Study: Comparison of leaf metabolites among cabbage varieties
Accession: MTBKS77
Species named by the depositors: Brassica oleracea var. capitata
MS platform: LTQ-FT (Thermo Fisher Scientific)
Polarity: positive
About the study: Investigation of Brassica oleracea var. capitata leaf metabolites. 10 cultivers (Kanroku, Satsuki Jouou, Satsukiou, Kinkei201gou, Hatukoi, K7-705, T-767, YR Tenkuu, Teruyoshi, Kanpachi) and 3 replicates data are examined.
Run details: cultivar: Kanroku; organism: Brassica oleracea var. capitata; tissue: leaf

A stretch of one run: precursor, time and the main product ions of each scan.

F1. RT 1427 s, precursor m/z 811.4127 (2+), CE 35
1223.7064 (2)
1222.5615 (7)
1221.4198 (3)
1166.5645 (4)
1165.5253 (16)
1164.5095 (10)
1066.5364 (6)
1065.5447 (6)
995.4655 (2)
994.4721 (3)
801.7635 (3)
793.7728 (6)
792.9768 (2)
788.9664 (5)
788.2697 (16)
737.5457 (20)
736.7298 (100)
728.4210 (3)
727.7243 (4)
723.5573 (3)
722.8419 (15)
680.9393 (11)
680.1403 (39)
666.2168 (10)
308.2143 (2)

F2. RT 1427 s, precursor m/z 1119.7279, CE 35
1101.8536 (39)
1069.7317 (9)
1058.9680 (50)
1052.5027 (44)
1034.9131 (11)
1034.2269 (21)
957.5192 (100)
956.7111 (55)
864.9800 (75)
586.1619 (30)
411.3446 (64)

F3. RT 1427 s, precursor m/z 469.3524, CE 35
460.3880 (14)
453.0471 (12)
452.0759 (5)
451.2268 (100)
448.9906 (2)
437.0532 (22)
433.3598 (14)
428.1579 (10)
425.4522 (8)
424.4746 (7)
422.8966 (11)
410.6895 (31)
408.8781 (7)
406.3393 (8)
396.8846 (7)
396.2305 (8)
392.0577 (4)
386.2117 (3)
383.3629 (6)
378.9583 (8)
371.1425 (3)
359.4119 (2)
343.1869 (7)
340.3087 (8)
338.8828 (6)
338.0839 (6)
322.3067 (14)
310.2365 (7)
295.3405 (8)
287.2542 (10)
281.0811 (9)
271.9876 (3)
165.0419 (4)
146.8777 (3)

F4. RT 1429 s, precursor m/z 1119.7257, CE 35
1101.5426 (13)
1083.5144 (54)
1074.1609 (37)
1061.6592 (31)
1005.2922 (18)
987.5615 (30)
971.9854 (54)
896.1497 (52)
877.9655 (35)
862.7894 (23)
820.8374 (100)
795.3212 (28)
763.3931 (23)
753.1292 (35)
601.1796 (23)

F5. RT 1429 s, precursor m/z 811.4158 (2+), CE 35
1223.6216 (2)
1222.5543 (7)
1221.6636 (6)
1166.6409 (7)
1165.5424 (16)
1164.5779 (10)
1067.4622 (3)
1066.4854 (8)
1065.5023 (5)
995.3555 (2)
994.4810 (3)
802.0070 (4)
794.0495 (9)
793.2675 (5)
788.9095 (11)
788.2173 (17)
737.4772 (33)
736.7037 (100)
728.6689 (3)
727.9661 (8)
723.4693 (4)
722.7470 (16)
680.9532 (11)
680.1779 (46)
666.3223 (13)
456.1522 (3)
308.3014 (3)

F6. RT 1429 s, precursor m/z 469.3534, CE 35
460.3503 (5)
451.2854 (100)
437.3967 (5)
432.8323 (3)
424.8297 (4)
415.4586 (4)
411.0428 (3)
408.9840 (11)
395.3018 (4)
388.8462 (6)
379.2275 (3)
370.1369 (7)
352.0829 (3)
348.0599 (4)
321.1624 (4)
318.3289 (4)
309.6772 (6)
184.0702 (17)
162.1862 (3)

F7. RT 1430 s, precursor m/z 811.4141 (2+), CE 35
1223.5229 (2)
1222.5935 (6)
1221.4977 (4)
1166.5911 (5)
1165.5747 (17)
1164.4838 (12)
1066.4750 (5)
1065.5281 (5)
995.5305 (3)
994.5090 (4)
801.7085 (4)
793.9758 (6)
793.3173 (3)
788.5255 (19)
787.8621 (5)
737.4674 (27)
736.6528 (100)
728.0130 (7)
723.6168 (3)
722.7280 (14)
680.8745 (8)
680.1642 (45)
666.9112 (3)
666.2293 (12)
456.2482 (2)
439.1215 (2)
308.2464 (2)

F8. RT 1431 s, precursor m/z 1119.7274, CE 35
1101.3354 (44)
965.3120 (8)
957.2101 (100)
946.8480 (35)
903.3125 (23)
895.3947 (14)
724.2499 (17)
711.5142 (30)

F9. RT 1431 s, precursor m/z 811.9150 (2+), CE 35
1223.6425 (4)
1222.5469 (7)
1221.5872 (3)
1166.5977 (8)
1165.5944 (19)
1164.6321 (10)
1067.4651 (3)
1066.4412 (8)
1065.4783 (3)
995.5003 (4)
994.3880 (3)
802.1638 (8)
794.3867 (2)
793.6779 (12)
789.4837 (2)
788.5444 (24)
737.4971 (47)
736.7936 (100)
729.0104 (2)
728.0853 (7)
723.5922 (7)
722.7751 (13)
680.9498 (26)
680.2277 (53)
671.6032 (2)
667.0220 (7)
666.2170 (15)
439.1101 (2)
308.2344 (3)

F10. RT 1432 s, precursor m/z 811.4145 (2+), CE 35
1223.6450 (3)
1222.5745 (5)
1221.5483 (7)
1166.6523 (5)
1165.5049 (16)
1164.5439 (16)
1066.4976 (6)
1065.5134 (6)
995.5150 (3)
994.4626 (4)
801.7546 (5)
793.7750 (12)
792.7632 (2)
789.0057 (8)
788.1557 (17)
737.4539 (26)
736.7043 (100)
736.0825 (3)
728.5004 (3)
727.6506 (6)
723.0749 (10)
722.3763 (7)
681.0068 (9)
680.1417 (51)
667.0837 (4)
666.1854 (14)
308.0744 (3)

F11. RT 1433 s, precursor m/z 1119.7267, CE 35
1087.8868 (59)
1071.1821 (27)
1050.3081 (100)
957.2311 (51)
950.6429 (75)
837.5210 (65)
802.1234 (80)
722.5081 (54)
715.3474 (39)
656.2124 (41)
551.1794 (45)
520.3058 (30)

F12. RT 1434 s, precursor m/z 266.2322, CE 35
251.0239 (14)
250.2296 (7)
249.0659 (6)
248.1261 (9)
239.0909 (3)
237.9553 (100)
225.1582 (3)
223.0160 (2)
221.2036 (2)
202.0332 (49)
174.0243 (7)
167.1198 (6)
166.1848 (7)

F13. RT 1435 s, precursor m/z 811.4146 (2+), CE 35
1222.5773 (4)
1221.6106 (6)
1166.5591 (3)
1165.5635 (12)
1164.4678 (14)
1066.5536 (5)
1065.4824 (6)
994.4825 (4)
801.7557 (4)
794.0414 (5)
793.0664 (6)
789.0657 (3)
788.0745 (19)
737.4892 (20)
736.5898 (100)
727.7518 (4)
723.5593 (2)
722.6794 (12)
680.4650 (32)
679.8175 (19)
666.9172 (2)
666.1257 (8)
609.3510 (2)
538.2933 (2)
308.2274 (2)

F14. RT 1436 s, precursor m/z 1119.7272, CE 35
1102.3470 (24)
1092.0099 (5)
1081.8335 (100)
1047.4277 (15)
1029.2957 (16)
957.0626 (9)
939.3589 (3)
931.9933 (11)
909.4125 (15)
907.6073 (12)
906.3419 (23)
895.5096 (31)
777.3371 (17)
729.9453 (24)
627.3214 (26)
614.2584 (9)
497.3395 (20)

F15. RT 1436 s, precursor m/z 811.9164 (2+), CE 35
1223.5129 (3)
1222.5693 (6)
1166.5419 (5)
1165.5380 (14)
1164.4764 (5)
1067.4929 (2)
1066.5009 (6)
1065.3994 (3)
995.4866 (3)
994.4590 (2)
802.2206 (5)
794.1074 (7)
793.4667 (4)
789.5270 (2)
788.6110 (19)
737.9886 (10)
736.9346 (100)
728.5043 (2)
727.7740 (2)
723.5236 (4)
722.8244 (8)
681.0831 (16)
680.2580 (31)
666.9637 (4)
666.2424 (9)

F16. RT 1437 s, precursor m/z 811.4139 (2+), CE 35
1223.5588 (2)
1222.5532 (5)
1221.5287 (6)
1166.5907 (4)
1165.5652 (13)
1164.5751 (16)
1066.5603 (5)
1065.5242 (8)
995.5139 (3)
994.3326 (4)
801.8167 (5)
794.0475 (4)
793.2433 (8)
788.9214 (4)
788.1794 (17)
737.4448 (19)
736.6189 (100)
728.5292 (3)
727.7072 (3)
722.6937 (12)
681.4708 (3)
680.4753 (26)
679.8021 (27)
666.4971 (8)
665.8503 (5)
308.1920 (3)

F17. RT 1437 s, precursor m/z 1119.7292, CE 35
1101.2937 (33)
1089.6396 (39)
1059.0809 (20)
1055.2009 (31)
1008.5725 (32)
909.3427 (56)
895.3770 (18)
892.6342 (100)
834.9220 (43)
810.2322 (48)
795.9797 (43)
763.3854 (22)
727.4731 (16)
718.3891 (20)
682.1631 (31)
674.1820 (72)
659.1901 (26)
609.9860 (8)
554.3503 (34)

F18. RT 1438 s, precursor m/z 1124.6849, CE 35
1106.6870 (22)
1105.7830 (18)
1096.6414 (4)
1095.6423 (2)
1066.6160 (100)
1065.6641 (67)
1038.6632 (4)
1037.6360 (3)
995.6013 (8)
994.6132 (6)

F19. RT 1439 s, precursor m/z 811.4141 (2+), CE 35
1223.5205 (7)
1222.5588 (10)
1221.5977 (7)
1166.5764 (5)
1165.5338 (20)
1164.5372 (15)
1067.5165 (3)
1066.4801 (7)
1065.4879 (9)
995.6536 (4)
994.4519 (5)
801.6883 (5)
794.1253 (7)
793.3276 (10)
789.4708 (2)
788.8564 (6)
788.1672 (27)
737.9376 (11)
737.0677 (100)
736.4473 (75)
728.4755 (2)
727.7653 (3)
722.6802 (21)
680.9520 (17)
680.1847 (67)
667.0612 (6)
666.1592 (18)
533.4249 (2)
456.1332 (2)
439.0817 (3)
421.4384 (2)
396.1993 (2)
308.2266 (4)

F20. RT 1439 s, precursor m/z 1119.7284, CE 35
1101.1232 (11)
1093.8821 (100)
1092.0747 (8)
1037.6349 (3)
1032.7471 (27)
1000.3613 (8)
957.4976 (3)
917.1459 (8)
884.6661 (24)
818.5570 (19)
589.8878 (4)
344.9948 (4)

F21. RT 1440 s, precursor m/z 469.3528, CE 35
460.4284 (8)
455.0269 (5)
451.2837 (28)
443.4892 (10)
441.0193 (2)
434.0732 (3)
428.1068 (8)
426.7531 (3)
423.4229 (16)
412.7917 (5)
410.9833 (4)
409.4066 (4)
405.2952 (2)
387.4529 (13)
383.0299 (7)
381.0926 (4)
379.2250 (7)
370.9914 (3)
363.7280 (5)
350.7392 (5)
348.8407 (6)
340.0887 (3)
337.1229 (2)
336.0846 (2)
335.1346 (6)
327.2928 (7)
310.1765 (100)
308.3104 (3)
291.2573 (3)
282.2961 (4)
225.1918 (4)

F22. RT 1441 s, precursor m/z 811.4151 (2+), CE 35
1222.5630 (5)
1221.5688 (7)
1166.6323 (4)
1165.5543 (11)
1164.5160 (17)
1066.5115 (5)
1065.4663 (6)
995.5145 (2)
994.4666 (3)
801.9615 (4)
801.3575 (3)
793.4314 (10)
788.8699 (5)
788.0847 (15)
737.4792 (25)
736.6019 (100)
727.6389 (4)
723.5107 (4)
722.6439 (12)
680.9833 (8)
680.0593 (48)
667.0136 (3)
666.0939 (11)
456.2922 (2)

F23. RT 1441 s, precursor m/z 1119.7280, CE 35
1101.5582 (77)
1055.2153 (16)
957.0751 (19)
939.2061 (53)
930.0465 (27)
927.1151 (53)
835.1495 (100)

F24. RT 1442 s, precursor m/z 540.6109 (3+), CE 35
872.6724 (7)
736.4731 (22)
724.4808 (21)
718.0560 (49)
680.0251 (61)
642.1668 (35)
525.6155 (87)
523.2133 (29)
522.2924 (100)
521.2747 (9)
494.5855 (22)
493.4350 (15)
488.3854 (73)
481.3926 (42)
480.5606 (14)
464.9247 (16)
452.4070 (6)
445.9324 (37)
442.5461 (28)
439.6910 (38)
421.9203 (14)
419.0250 (30)
360.7925 (5)
360.0977 (47)
348.0878 (28)
332.2736 (19)
330.0854 (44)
327.2534 (27)
235.0261 (14)
210.3775 (26)
186.3376 (10)

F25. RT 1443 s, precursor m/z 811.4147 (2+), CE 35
1223.5704 (2)
1222.5957 (9)
1221.5717 (4)
1166.6487 (5)
1165.5515 (17)
1164.5657 (10)
1067.5624 (2)
1066.5449 (6)
1065.5315 (6)
994.4643 (3)
801.7778 (5)
794.4490 (4)
793.5190 (7)
789.0126 (6)
788.2172 (18)
737.4725 (30)
736.7017 (100)
727.9303 (5)
723.0938 (12)
722.3080 (3)
681.4951 (3)
680.8523 (13)
680.1021 (48)
666.2741 (13)
421.2683 (2)
308.2589 (3)

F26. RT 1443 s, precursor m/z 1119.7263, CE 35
1102.4486 (39)
1087.6460 (42)
990.2716 (38)
988.6754 (63)
956.4771 (60)
939.5505 (79)
895.4912 (100)
855.2681 (16)
839.9402 (72)
795.4785 (18)
782.1323 (64)
777.2700 (25)

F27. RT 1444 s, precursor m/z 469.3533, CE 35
460.8992 (34)
459.8657 (22)
456.7848 (12)
455.3618 (7)
453.7661 (12)
452.0047 (14)
451.1677 (100)
450.3559 (6)
438.8138 (12)
433.2732 (16)
428.4161 (36)
426.0532 (18)
420.9393 (32)
411.7334 (32)
410.9667 (18)
404.9357 (42)
396.9343 (7)
393.0341 (17)
390.9558 (7)
389.9240 (7)
379.7979 (12)
364.9170 (12)
357.1664 (8)
353.1676 (19)
352.0702 (13)
349.2313 (11)
345.7134 (13)
340.1361 (16)
318.3651 (24)
310.0214 (63)
289.0586 (9)
286.1441 (21)
282.8462 (6)
250.8674 (7)
184.1320 (8)
147.1098 (7)

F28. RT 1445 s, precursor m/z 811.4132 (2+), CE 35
1222.5862 (5)
1221.5267 (4)
1166.7076 (2)
1165.6140 (10)
1164.6128 (16)
1066.5303 (5)
1065.4868 (7)
995.5009 (2)
994.4361 (4)
801.7579 (6)
794.5151 (3)
793.7379 (7)
792.9335 (4)
788.9851 (6)
788.1727 (17)
737.4899 (23)
736.6317 (100)
728.4091 (3)
727.7020 (5)
723.3060 (7)
722.5997 (11)
681.0811 (9)
680.1011 (53)
666.9247 (5)
666.1929 (12)
308.1890 (3)

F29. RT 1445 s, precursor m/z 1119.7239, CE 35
1101.4941 (93)
1082.2021 (21)
1075.4590 (44)
1037.9604 (21)
1037.1851 (13)
1000.3260 (63)
957.1815 (100)
880.2821 (20)
818.4543 (40)
782.4941 (33)
777.5746 (47)
757.5156 (36)
659.1992 (52)

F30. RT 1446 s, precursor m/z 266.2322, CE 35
251.0192 (30)
249.9626 (8)
249.1070 (15)
248.1232 (5)
239.1648 (2)
237.9913 (100)
230.0279 (5)
223.0752 (3)
203.1386 (4)
202.0612 (54)
175.1491 (3)
174.1212 (5)
167.0566 (4)
166.1455 (10)
138.0177 (3)

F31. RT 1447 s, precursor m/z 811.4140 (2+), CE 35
1222.6096 (5)
1221.5857 (6)
1166.6189 (5)
1165.5342 (13)
1164.5298 (14)
1066.4576 (6)
1065.4493 (7)
994.4040 (3)
801.8167 (7)
793.6672 (9)
792.7781 (2)
788.5623 (14)
787.8430 (7)
737.4870 (25)
736.6534 (100)
727.7136 (5)
723.4468 (2)
722.6899 (9)
681.4809 (2)
680.4877 (34)
679.8215 (20)
666.9434 (3)
666.1868 (13)
308.2687 (2)

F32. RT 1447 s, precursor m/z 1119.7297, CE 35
1103.8433 (36)
1055.2452 (8)
979.4144 (7)
957.4347 (30)
924.6932 (8)
642.7315 (46)
560.2821 (100)

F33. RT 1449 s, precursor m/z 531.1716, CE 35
522.9758 (8)
513.1475 (7)
512.2991 (3)
485.2068 (4)
391.2394 (2)
369.1120 (100)
350.9324 (26)
225.1981 (5)
219.1304 (2)
207.1060 (63)

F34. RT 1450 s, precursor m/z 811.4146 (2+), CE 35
1222.5629 (5)
1221.5933 (6)
1166.5366 (3)
1165.6163 (10)
1164.5616 (14)
1066.4897 (4)
1065.5715 (5)
995.4979 (3)
994.3698 (3)
801.7812 (4)
794.0906 (5)
793.1583 (6)
788.5411 (15)
787.7748 (6)
738.0391 (2)
737.4157 (17)
736.6087 (100)
727.8616 (5)
723.5033 (3)
722.6326 (13)
680.4919 (32)
679.8137 (22)
671.7256 (2)
666.9630 (3)
666.1129 (10)
456.2120 (2)
308.2335 (3)

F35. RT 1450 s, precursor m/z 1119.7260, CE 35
1102.6234 (17)
1056.5034 (52)
1055.4370 (40)
895.3438 (44)
873.1696 (19)
789.9034 (100)
785.3781 (15)
777.3229 (34)
751.3893 (22)
683.3794 (14)
593.1993 (17)
487.2467 (32)
457.1820 (40)

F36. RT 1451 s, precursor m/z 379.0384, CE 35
310.9494 (100)
309.9575 (30)

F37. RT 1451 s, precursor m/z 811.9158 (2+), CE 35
1223.6282 (4)
1222.5791 (5)
1221.6179 (2)
1166.5652 (7)
1165.4741 (15)
1164.5249 (6)
1067.6040 (3)
1066.5394 (6)
1065.4656 (3)
995.5029 (3)
994.5035 (3)
802.1685 (6)
794.4531 (6)
793.6588 (8)
789.4535 (3)
788.5466 (19)
737.9287 (12)
736.9937 (100)
728.1597 (5)
723.5156 (6)
722.7796 (9)
681.0367 (17)
680.2892 (35)
666.9948 (6)
666.2391 (7)

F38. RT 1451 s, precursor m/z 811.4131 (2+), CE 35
1223.6707 (4)
1222.5347 (7)
1221.5559 (6)
1166.5884 (5)
1165.5939 (16)
1164.5892 (13)
1067.5131 (2)
1066.5000 (7)
1065.4980 (4)
995.4245 (5)
994.4106 (3)
801.9097 (3)
794.2037 (3)
793.5829 (8)
789.0364 (8)
788.2269 (21)
737.4711 (37)
736.7272 (100)
736.1238 (5)
728.7227 (3)
727.6528 (5)
722.6895 (14)
681.4391 (2)
680.4670 (45)
679.7859 (15)
671.5200 (2)
666.9805 (3)
666.3058 (12)
538.3543 (3)
456.1747 (2)
308.2684 (4)

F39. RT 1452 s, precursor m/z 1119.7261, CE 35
1094.5295 (100)
1073.7028 (19)
1055.2195 (33)
1007.3984 (16)
957.2349 (26)
895.3138 (25)
810.2306 (21)
795.4303 (17)
749.5647 (11)
650.0645 (21)
566.2145 (11)

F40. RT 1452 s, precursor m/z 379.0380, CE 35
310.9884 (100)
309.9786 (31)
